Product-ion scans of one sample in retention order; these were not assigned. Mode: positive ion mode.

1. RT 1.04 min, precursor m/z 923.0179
319.936 (16)
321.933 (20)
342.922 (9)
433.935 (16)
451.948 (15)
453.953 (20)
545.959 (15)
565.963 (35)
657.967 (23)
677.975 (81)
678.982 (20)
789.991 (79)
791.003 (21)
923.013 (100)

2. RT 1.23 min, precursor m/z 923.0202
319.931 (13)
321.932 (37)
431.944 (12)
433.945 (25)
453.950 (44)
454.938 (11)
543.954 (13)
565.961 (52)
657.965 (25)
677.977 (95)
678.964 (19)
789.992 (98)
790.995 (25)
923.009 (100)

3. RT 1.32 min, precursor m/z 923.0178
321.929 (26)
341.931 (11)
433.936 (17)
453.951 (23)
454.931 (15)
545.948 (17)
565.956 (37)
566.959 (12)
657.974 (12)
677.973 (66)
678.968 (12)
789.988 (87)
790.984 (20)
923.007 (100)

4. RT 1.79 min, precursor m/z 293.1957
123.119 (29)
145.049 (18)
193.138 (58)
202.109 (100)
203.114 (8)

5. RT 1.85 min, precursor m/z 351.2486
123.118 (13)
145.051 (14)
193.144 (32)
202.109 (100)
203.116 (12)
234.182 (9)
284.184 (13)
285.181 (9)
302.199 (18)
324.215 (13)
327.232 (12)
334.737 (12)
345.237 (17)
349.183 (11)

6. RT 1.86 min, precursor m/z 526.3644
184.165 (10)
202.112 (8)
284.193 (21)
335.237 (8)
375.774 (42)
376.264 (10)
379.378 (10)
425.102 (9)
442.170 (8)
443.822 (8)
457.912 (9)
485.280 (21)
486.283 (10)
526.362 (100)

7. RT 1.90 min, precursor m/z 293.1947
123.118 (19)
143.097 (54)
145.052 (27)
146.051 (7)
156.103 (13)
159.068 (13)
184.137 (25)
202.111 (100)
203.117 (11)
216.125 (30)
227.140 (9)
245.150 (21)
250.157 (9)
285.188 (12)

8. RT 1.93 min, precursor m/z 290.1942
123.118 (46)
143.096 (39)
145.051 (65)
159.067 (26)
184.135 (8)
193.142 (19)
202.110 (100)
203.112 (12)
216.123 (31)
228.126 (13)
242.142 (9)
245.150 (18)
284.189 (13)
285.182 (8)

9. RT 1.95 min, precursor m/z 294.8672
123.118 (34)
124.122 (6)
143.096 (15)
145.052 (40)
159.068 (12)
184.139 (7)
193.141 (29)
202.110 (100)
203.112 (8)
216.125 (38)
228.123 (8)
245.154 (7)
250.154 (6)
284.186 (15)

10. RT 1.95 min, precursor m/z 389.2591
143.093 (25)
145.050 (15)
193.142 (19)
202.107 (100)
216.123 (42)
284.190 (23)
284.693 (13)
284.860 (12)
285.187 (17)
302.204 (21)
324.218 (15)
327.325 (11)
334.727 (16)
385.258 (20)

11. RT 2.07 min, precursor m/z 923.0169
321.929 (20)
330.968 (12)
341.935 (13)
433.934 (18)
453.944 (23)
545.955 (25)
563.972 (12)
565.962 (25)
675.984 (10)
677.978 (100)
678.978 (11)
789.990 (73)
790.990 (14)
923.017 (89)

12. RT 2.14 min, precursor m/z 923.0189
229.926 (12)
321.932 (27)
431.940 (12)
433.945 (20)
451.952 (11)
453.953 (38)
545.955 (18)
565.962 (38)
657.972 (24)
677.979 (100)
678.977 (19)
789.986 (80)
790.999 (22)
923.011 (88)

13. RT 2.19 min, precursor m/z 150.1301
132.001 (4)
134.095 (15)
135.106 (58)
136.107 (16)
150.130 (100)

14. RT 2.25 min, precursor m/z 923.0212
247.928 (10)
321.930 (19)
341.929 (10)
433.945 (30)
451.949 (14)
453.948 (20)
545.964 (11)
565.962 (31)
657.965 (12)
677.977 (77)
678.969 (17)
789.991 (72)
790.992 (15)
923.014 (100)

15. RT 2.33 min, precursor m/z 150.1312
134.098 (19)
135.104 (33)
136.106 (4)
150.129 (100)

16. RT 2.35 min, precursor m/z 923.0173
321.932 (27)
341.932 (16)
433.944 (23)
453.950 (34)
454.937 (15)
543.953 (12)
545.964 (13)
563.969 (12)
565.961 (36)
657.974 (12)
677.973 (74)
789.989 (92)
790.998 (21)
923.012 (100)

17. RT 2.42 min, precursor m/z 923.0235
321.932 (16)
433.942 (24)
453.949 (23)
454.942 (11)
543.962 (11)
545.956 (11)
565.963 (21)
657.977 (11)
675.975 (10)
677.981 (74)
678.980 (13)
789.992 (100)
790.997 (12)
923.010 (96)

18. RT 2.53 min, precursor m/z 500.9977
202.106 (34)
245.152 (34)
340.135 (47)
382.938 (44)
460.002 (48)
470.292 (29)
486.256 (100)
488.298 (53)
499.304 (100)

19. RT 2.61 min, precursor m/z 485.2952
212.135 (7)
227.181 (7)
241.168 (8)
255.183 (8)
319.249 (15)
320.246 (12)
337.254 (33)
338.261 (12)
412.285 (100)
413.279 (35)
414.280 (12)
430.296 (28)
470.288 (23)
483.298 (7)

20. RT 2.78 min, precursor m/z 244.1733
159.069 (12)
160.076 (3)
172.075 (4)
173.089 (2)
185.092 (2)
242.152 (3)
244.171 (100)

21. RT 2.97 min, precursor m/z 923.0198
319.933 (12)
321.931 (25)
339.940 (15)
433.943 (14)
453.951 (28)
454.936 (15)
565.964 (24)
566.957 (14)
657.961 (14)
675.980 (12)
677.979 (72)
678.965 (15)
789.987 (100)
923.009 (85)

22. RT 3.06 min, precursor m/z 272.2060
158.191 (2)
159.070 (6)
172.077 (3)
173.084 (1)
184.079 (2)
185.085 (2)
186.090 (1)
270.187 (11)
270.317 (15)
272.203 (100)

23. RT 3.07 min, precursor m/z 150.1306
134.094 (23)
135.106 (67)
136.110 (12)
150.129 (100)

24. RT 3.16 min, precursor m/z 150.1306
134.098 (15)
135.106 (71)
136.108 (9)
148.112 (3)
150.128 (100)

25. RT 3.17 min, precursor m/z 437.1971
149.067 (9)
261.082 (13)
279.100 (11)
289.009 (12)
297.102 (14)
303.134 (5)
307.028 (8)
317.141 (48)
335.154 (100)
336.154 (23)
353.166 (84)
354.163 (13)
355.180 (7)
435.164 (8)

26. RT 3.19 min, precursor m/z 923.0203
247.929 (12)
250.908 (15)
319.929 (14)
321.927 (32)
341.932 (14)
433.945 (14)
453.937 (21)
545.946 (17)
565.951 (53)
675.977 (12)
677.973 (97)
678.968 (19)
789.978 (100)
790.981 (23)

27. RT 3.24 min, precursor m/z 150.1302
134.096 (14)
135.105 (60)
136.114 (14)
150.129 (100)

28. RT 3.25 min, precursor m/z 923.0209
320.916 (13)
321.938 (26)
339.940 (23)
433.944 (18)
453.956 (13)
563.963 (12)
565.966 (34)
657.966 (14)
675.998 (18)
677.979 (100)
678.973 (16)
789.986 (84)
790.996 (13)
923.014 (95)

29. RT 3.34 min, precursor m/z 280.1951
150.093 (13)
152.106 (7)
194.079 (7)
224.131 (68)
225.129 (3)
280.194 (100)

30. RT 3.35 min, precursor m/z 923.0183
250.906 (17)
319.932 (14)
321.930 (46)
433.955 (18)
453.951 (38)
545.958 (14)
565.960 (44)
566.964 (16)
677.977 (79)
678.977 (24)
789.992 (86)
791.005 (20)
808.003 (20)
923.013 (100)

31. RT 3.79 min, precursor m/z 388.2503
167.106 (4)
176.109 (6)
194.122 (3)
212.127 (7)
216.098 (4)
276.125 (28)
277.127 (5)
278.122 (5)
290.026 (3)
328.221 (7)
329.234 (2)
335.139 (2)
385.314 (3)
388.247 (100)

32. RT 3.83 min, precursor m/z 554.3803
311.250 (2)
350.880 (2)
551.873 (2)
554.372 (100)

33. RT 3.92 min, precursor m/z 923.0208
175.991 (12)
250.916 (15)
321.931 (17)
431.946 (14)
433.946 (20)
451.953 (15)
453.947 (26)
545.960 (14)
565.962 (47)
657.964 (21)
677.977 (71)
789.994 (86)
790.990 (19)
923.014 (100)

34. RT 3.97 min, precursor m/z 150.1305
120.080 (2)
134.097 (8)
135.106 (43)
136.108 (6)
150.130 (100)

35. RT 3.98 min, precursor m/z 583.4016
311.294 (8)
312.299 (2)
368.353 (31)
369.357 (7)
380.756 (2)
394.374 (1)
491.318 (2)
518.995 (2)
580.559 (1)
581.318 (2)
583.393 (100)

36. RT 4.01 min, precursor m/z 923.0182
250.912 (12)
319.929 (14)
321.931 (30)
433.943 (20)
453.947 (22)
565.963 (40)
655.991 (20)
657.980 (14)
675.977 (12)
677.982 (77)
678.982 (15)
789.987 (78)
790.999 (22)
923.010 (100)

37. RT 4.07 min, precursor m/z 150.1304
120.080 (3)
134.097 (12)
135.106 (66)
136.109 (6)
150.130 (100)

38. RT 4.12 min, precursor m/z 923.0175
247.927 (13)
319.938 (20)
321.930 (45)
453.955 (15)
543.951 (14)
545.964 (16)
563.967 (20)
565.966 (35)
655.981 (16)
657.968 (19)
677.976 (80)
678.963 (21)
789.992 (100)
923.011 (76)

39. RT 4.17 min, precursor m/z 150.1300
134.097 (10)
135.105 (52)
136.110 (8)
150.129 (100)

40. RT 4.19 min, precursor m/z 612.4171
212.117 (9)
340.255 (5)
365.173 (6)
446.943 (7)
538.460 (6)
609.353 (5)
610.370 (7)
612.416 (100)

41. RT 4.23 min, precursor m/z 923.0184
247.939 (19)
321.926 (31)
339.941 (18)
383.948 (14)
453.954 (21)
454.948 (20)
545.963 (25)
563.968 (23)
565.958 (38)
675.973 (14)
677.976 (79)
789.991 (76)
790.998 (18)
923.012 (100)

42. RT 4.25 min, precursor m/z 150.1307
120.082 (3)
134.096 (9)
135.106 (52)
136.108 (7)
150.129 (100)

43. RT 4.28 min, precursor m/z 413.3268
143.040 (6)
238.956 (6)
239.064 (10)
413.323 (100)

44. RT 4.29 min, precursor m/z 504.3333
216.108 (22)
218.118 (42)
234.123 (22)
254.136 (24)
305.165 (22)
330.181 (17)
332.187 (48)
333.198 (25)
392.199 (55)
442.292 (59)
444.308 (100)
445.301 (42)
446.298 (18)
502.309 (38)

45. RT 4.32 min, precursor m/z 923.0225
238.956 (15)
299.924 (15)
319.935 (17)
321.933 (35)
339.938 (18)
341.939 (14)
433.951 (26)
545.956 (21)
565.969 (30)
566.978 (14)
657.974 (15)
677.974 (100)
789.984 (93)
790.986 (24)

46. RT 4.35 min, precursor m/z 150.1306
120.083 (4)
134.098 (17)
135.105 (67)
136.107 (12)
150.129 (100)

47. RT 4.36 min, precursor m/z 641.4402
497.450 (2)
558.688 (2)
638.390 (1)
641.435 (100)

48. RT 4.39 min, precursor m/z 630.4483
415.138 (6)
447.298 (10)
520.303 (5)
571.325 (9)
627.546 (7)
628.407 (100)
628.915 (94)

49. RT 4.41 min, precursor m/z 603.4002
201.132 (20)
228.136 (37)
246.148 (44)
274.144 (48)
292.151 (44)
310.164 (34)
370.201 (36)
430.222 (48)
431.232 (18)
482.320 (39)
490.245 (28)
542.341 (100)
543.359 (39)
544.359 (35)

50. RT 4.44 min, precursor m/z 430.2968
245.095 (3)
318.168 (26)
319.171 (5)
323.166 (2)
374.248 (3)
427.321 (2)
428.321 (1)
428.430 (2)
430.292 (100)

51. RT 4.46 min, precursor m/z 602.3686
246.146 (11)
247.128 (10)
256.138 (10)
274.141 (21)
292.161 (27)
293.152 (12)
370.202 (11)
430.223 (17)
482.332 (13)
486.284 (12)
542.341 (55)
543.350 (29)
544.343 (11)
602.360 (100)

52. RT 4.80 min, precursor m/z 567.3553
277.185 (13)
279.191 (11)
297.143 (5)
313.177 (7)
327.163 (24)
330.192 (8)
385.226 (6)
458.244 (6)
479.276 (7)
499.021 (7)
502.287 (9)
565.422 (30)
567.348 (100)

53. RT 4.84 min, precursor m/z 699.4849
226.949 (55)
256.144 (75)
386.233 (51)
443.258 (84)
483.363 (56)
696.416 (100)
697.416 (47)

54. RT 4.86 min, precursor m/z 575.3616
212.125 (8)
251.094 (13)
351.114 (10)
377.233 (12)
403.211 (16)
461.286 (11)
462.283 (12)
463.230 (30)
464.245 (12)
515.332 (28)
535.355 (8)
572.368 (13)
573.430 (64)
575.362 (100)

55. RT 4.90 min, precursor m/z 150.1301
134.097 (11)
135.106 (62)
136.109 (7)
150.129 (100)

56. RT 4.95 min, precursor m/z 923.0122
319.944 (12)
320.922 (13)
321.921 (17)
433.935 (26)
453.955 (30)
543.966 (26)
544.963 (12)
565.968 (46)
655.986 (13)
677.981 (100)
678.989 (18)
789.993 (63)
791.003 (19)
923.018 (74)

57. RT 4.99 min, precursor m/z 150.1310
134.097 (18)
135.105 (61)
136.110 (8)
150.130 (100)

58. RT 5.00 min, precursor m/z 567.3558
122.991 (26)
277.176 (50)
278.182 (24)
279.188 (47)
322.205 (20)
327.164 (44)
329.172 (57)
370.276 (30)
392.237 (43)
482.362 (34)
504.369 (27)
530.398 (26)
564.384 (43)
565.406 (100)

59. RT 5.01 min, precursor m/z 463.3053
157.052 (1)
351.178 (12)
352.186 (3)
353.185 (1)
407.240 (2)
408.246 (1)
463.303 (100)

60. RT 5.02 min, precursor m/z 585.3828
219.180 (7)
323.201 (3)
401.202 (3)
415.163 (3)
523.346 (2)
568.479 (3)
583.362 (49)
585.377 (100)

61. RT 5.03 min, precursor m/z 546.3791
165.055 (5)
183.064 (5)
200.182 (4)
337.212 (3)
377.193 (13)
432.238 (7)
434.253 (13)
437.213 (9)
486.347 (4)
489.315 (7)
490.314 (3)
543.419 (17)
544.367 (21)
546.373 (100)

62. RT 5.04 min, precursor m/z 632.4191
242.130 (36)
248.143 (63)
293.165 (100)
294.174 (43)
460.264 (46)
477.320 (42)
478.307 (34)
563.338 (53)
569.418 (38)
570.374 (34)
571.400 (38)
572.398 (38)
628.435 (42)
630.397 (80)

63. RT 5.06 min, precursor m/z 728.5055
346.166 (6)
347.173 (4)
364.176 (5)
397.797 (4)
420.247 (5)
492.788 (4)
632.805 (5)
670.424 (16)
671.453 (6)
672.452 (5)
685.442 (8)
686.438 (8)
726.397 (4)
728.497 (100)

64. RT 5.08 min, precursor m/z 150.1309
134.097 (9)
135.105 (43)
136.109 (7)
150.130 (100)

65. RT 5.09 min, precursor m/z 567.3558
153.091 (7)
226.955 (8)
277.184 (16)
278.172 (6)
279.194 (6)
322.880 (8)
327.162 (6)
391.213 (6)
392.217 (7)
399.171 (7)
438.276 (10)
564.353 (9)
565.412 (35)
567.353 (100)

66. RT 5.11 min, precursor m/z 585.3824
583.361 (100)
585.376 (34)

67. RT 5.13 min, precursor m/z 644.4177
280.158 (10)
302.136 (8)
320.150 (11)
472.266 (25)
474.283 (10)
477.314 (15)
478.319 (12)
532.289 (12)
534.298 (9)
584.393 (31)
585.392 (20)
586.406 (21)
642.426 (70)
644.414 (100)

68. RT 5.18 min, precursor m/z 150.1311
134.097 (15)
135.106 (70)
136.112 (8)
150.130 (100)

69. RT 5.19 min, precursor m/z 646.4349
234.152 (7)
262.149 (9)
280.162 (16)
414.263 (14)
474.285 (25)
475.286 (8)
526.385 (13)
534.307 (13)
535.308 (7)
584.393 (8)
586.412 (53)
587.411 (18)
644.412 (18)
646.432 (100)

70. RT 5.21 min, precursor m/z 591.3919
136.117 (18)
150.138 (5)
461.253 (6)
478.361 (4)
479.269 (12)
480.258 (9)
517.306 (5)
531.400 (5)
551.476 (4)
588.393 (7)
589.407 (11)
591.390 (100)

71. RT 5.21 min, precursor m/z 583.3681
150.129 (1)
207.133 (1)
238.116 (1)
278.187 (1)
343.159 (1)
401.200 (3)
415.170 (4)
474.300 (1)
497.280 (1)
514.260 (1)
522.357 (1)
556.930 (1)
581.495 (1)
583.364 (100)

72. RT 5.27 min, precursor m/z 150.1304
120.083 (4)
134.098 (12)
135.106 (57)
136.109 (7)
150.130 (100)

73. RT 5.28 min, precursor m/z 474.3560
153.055 (4)
249.068 (6)
305.139 (8)
360.220 (8)
361.197 (25)
362.228 (26)
363.221 (4)
365.193 (19)
366.200 (4)
413.269 (9)
417.292 (9)
418.269 (5)
472.342 (16)
474.358 (100)

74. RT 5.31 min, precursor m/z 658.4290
246.152 (13)
256.140 (7)
274.147 (14)
292.157 (24)
310.173 (8)
314.136 (6)
426.265 (14)
486.283 (19)
487.289 (7)
538.390 (8)
546.305 (17)
598.409 (36)
599.416 (12)
658.432 (100)

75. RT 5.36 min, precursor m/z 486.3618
262.108 (3)
374.231 (28)
375.234 (7)
486.357 (100)

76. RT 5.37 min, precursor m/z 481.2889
194.116 (5)
195.139 (2)
222.113 (2)
262.110 (2)
348.179 (3)
374.229 (5)
466.412 (3)
477.327 (3)
478.318 (9)
479.363 (13)
481.284 (100)

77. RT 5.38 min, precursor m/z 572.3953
150.128 (23)
151.134 (6)
248.127 (13)
249.132 (3)
266.136 (8)
288.124 (5)
317.182 (4)
400.242 (9)
401.248 (6)
460.262 (17)
461.278 (12)
512.370 (20)
513.370 (6)
572.390 (100)

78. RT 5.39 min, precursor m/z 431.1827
150.133 (1)
158.971 (2)
391.291 (5)
401.127 (4)
415.139 (13)
416.149 (7)
417.146 (2)
428.295 (1)
428.407 (2)
429.236 (3)
429.323 (2)
431.177 (100)

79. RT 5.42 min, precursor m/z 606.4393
150.133 (26)
190.129 (11)
245.114 (7)
258.150 (20)
276.162 (33)
277.172 (13)
322.165 (15)
364.243 (17)
365.226 (7)
382.177 (18)
434.286 (35)
494.308 (28)
496.298 (7)
606.431 (100)

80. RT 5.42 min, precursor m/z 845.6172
279.088 (19)
297.098 (10)
449.219 (8)
561.337 (18)
621.357 (8)
673.463 (30)
674.470 (11)
675.479 (7)
733.490 (18)
734.487 (7)
785.587 (31)
786.587 (19)
842.644 (14)
845.607 (100)

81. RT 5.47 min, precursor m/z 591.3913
211.061 (3)
213.078 (2)
229.072 (2)
307.115 (2)
367.133 (2)
421.261 (3)
423.199 (2)
479.259 (19)
480.259 (7)
481.276 (12)
531.368 (5)
533.381 (5)
535.335 (5)
591.386 (100)

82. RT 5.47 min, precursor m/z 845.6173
279.089 (30)
297.100 (14)
449.215 (13)
561.340 (26)
562.338 (12)
673.464 (33)
674.470 (9)
733.482 (24)
734.495 (9)
785.587 (36)
786.592 (17)
842.645 (12)
843.656 (12)
845.612 (100)

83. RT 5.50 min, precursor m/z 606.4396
150.130 (9)
217.126 (8)
235.135 (6)
276.162 (33)
277.168 (9)
304.155 (29)
322.165 (100)
323.172 (18)
388.284 (14)
434.288 (29)
436.293 (4)
493.270 (8)
546.420 (16)
603.478 (6)

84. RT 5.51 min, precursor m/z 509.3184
393.225 (13)
441.310 (19)
443.318 (13)
463.054 (20)
467.950 (18)
506.356 (30)
507.361 (100)

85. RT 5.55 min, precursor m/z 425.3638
423.328 (30)
425.362 (100)

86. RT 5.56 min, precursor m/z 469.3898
340.245 (2)
341.248 (3)
465.364 (2)
467.371 (5)
469.385 (100)

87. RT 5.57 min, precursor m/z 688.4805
251.093 (28)
269.101 (12)
308.149 (16)
404.207 (7)
516.328 (24)
517.333 (8)
519.293 (9)
574.336 (6)
576.348 (13)
628.454 (33)
629.455 (12)
631.413 (10)
686.458 (15)
688.473 (100)

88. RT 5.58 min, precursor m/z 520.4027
149.096 (6)
163.114 (6)
191.113 (10)
208.135 (6)
232.137 (7)
250.146 (100)
251.151 (16)
278.141 (25)
296.151 (24)
297.154 (7)
408.275 (23)
409.279 (7)
517.344 (7)
520.398 (50)

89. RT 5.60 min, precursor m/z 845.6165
279.091 (41)
280.092 (13)
297.101 (10)
561.344 (19)
673.470 (30)
674.463 (9)
730.527 (13)
733.489 (26)
734.488 (8)
785.589 (40)
786.598 (14)
842.651 (10)
843.654 (8)
845.611 (100)

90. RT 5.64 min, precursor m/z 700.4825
256.135 (7)
274.146 (6)
292.158 (5)
302.141 (6)
320.151 (28)
321.155 (5)
416.203 (15)
528.329 (25)
529.334 (8)
588.349 (9)
589.356 (4)
640.456 (26)
641.458 (13)
700.477 (100)

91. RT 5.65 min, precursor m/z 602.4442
179.070 (6)
207.062 (9)
225.075 (12)
378.189 (7)
381.153 (7)
433.251 (17)
434.260 (6)
488.301 (12)
490.314 (19)
491.308 (8)
493.275 (28)
545.381 (40)
600.422 (43)
602.436 (100)

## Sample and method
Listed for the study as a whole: unidentified soil organisms, unidentified plant colonizing microorganisms
Mass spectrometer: micrOTOF-Q II
Preparation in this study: Swabs soaked in ethyl acetate used to sample plant surfaces and soil; extracts analysed by LC-MS on a micrOTOF-Q II.
Material: soil swab
Extract: ethyl acetate
Project: Tomato Plant 3D Swabs with controls
Keywords: plants, microbiome, soil
